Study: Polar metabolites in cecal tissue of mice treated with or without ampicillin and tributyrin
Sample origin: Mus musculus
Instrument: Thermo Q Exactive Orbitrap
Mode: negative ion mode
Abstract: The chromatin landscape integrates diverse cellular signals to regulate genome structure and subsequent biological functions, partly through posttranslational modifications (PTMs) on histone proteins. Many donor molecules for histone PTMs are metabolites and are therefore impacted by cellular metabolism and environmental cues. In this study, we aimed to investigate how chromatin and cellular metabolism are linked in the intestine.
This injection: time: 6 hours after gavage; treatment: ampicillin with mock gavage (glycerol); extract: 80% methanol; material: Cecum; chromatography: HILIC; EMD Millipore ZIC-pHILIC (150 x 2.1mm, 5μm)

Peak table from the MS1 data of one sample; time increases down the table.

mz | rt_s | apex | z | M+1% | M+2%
221.047 | 879 | 1.1e5 | - | - | -
177.040 | 879 | 3.7e4 | - | - | -
503.119 | 879 | 1.5e5 | 1 | 17 | 4
503.069 | 879 | 1.1e5 | 1 | 21 | 7
545.153 | 879 | 9.6e4 | 1 | 23 | -
556.165 | 879 | 8.1e4 | 1 | 23 | -
451.087 | 879 | 5.0e4 | 1 | 15 | -
858.161 | 879 | 4.8e4 | 1 | 31 | -
59.014 | 881 | 1.8e5 | - | - | -
308.079 | 881 | 1.1e5 | - | - | -
78.959 | 881 | 1.1e5 | - | - | -
235.021 | 881 | 6.5e4 | - | - | -
508.155 | 881 | 8.5e4 | 1 | 19 | -
466.101 | 881 | 7.7e4 | 1 | 23 | -
688.099 | 881 | 6.3e4 | 1 | 24 | -
502.072 | 881 | 5.7e4 | - | - | -
566.049 | 881 | 4.5e4 | 1 | 21 | -
547.170 | 881 | 4.1e4 | 1 | 16 | -
399.095 | 882 | 2.4e5 | 1 | 11 | -
240.045 | 882 | 1.2e5 | - | - | -
395.063 | 882 | 7.7e4 | - | - | -
398.098 | 882 | 5.5e4 | - | - | -
196.028 | 882 | 3.3e4 | - | - | -
550.100 | 883 | 2.3e5 | 1 | 19 | 5
542.114 | 883 | 2.2e5 | 1 | 20 | -
538.083 | 883 | 1.6e5 | 1 | 21 | -
471.070 | 883 | 9.5e4 | 1 | 16 | 15
497.143 | 883 | 7.3e4 | 1 | 20 | 10
536.067 | 883 | 7.0e4 | 1 | 19 | -
619.190 | 883 | 6.6e4 | 1 | 23 | -
569.098 | 883 | 6.3e4 | 1 | 17 | -
549.104 | 883 | 5.6e4 | - | - | -
837.198 | 883 | 5.5e4 | 1 | 36 | 10
630.202 | 883 | 5.3e4 | 1 | 27 | -
556.093 | 883 | 4.1e4 | 1 | 23 | 25
563.183 | 883 | 3.6e4 | 1 | 26 | -
546.068 | 883 | 3.4e4 | 1 | 26 | -
203.067 | 884 | 3.8e4 | - | - | -
125.900 | 884 | 3.8e4 | - | - | -
288.053 | 884 | 3.6e4 | - | - | -
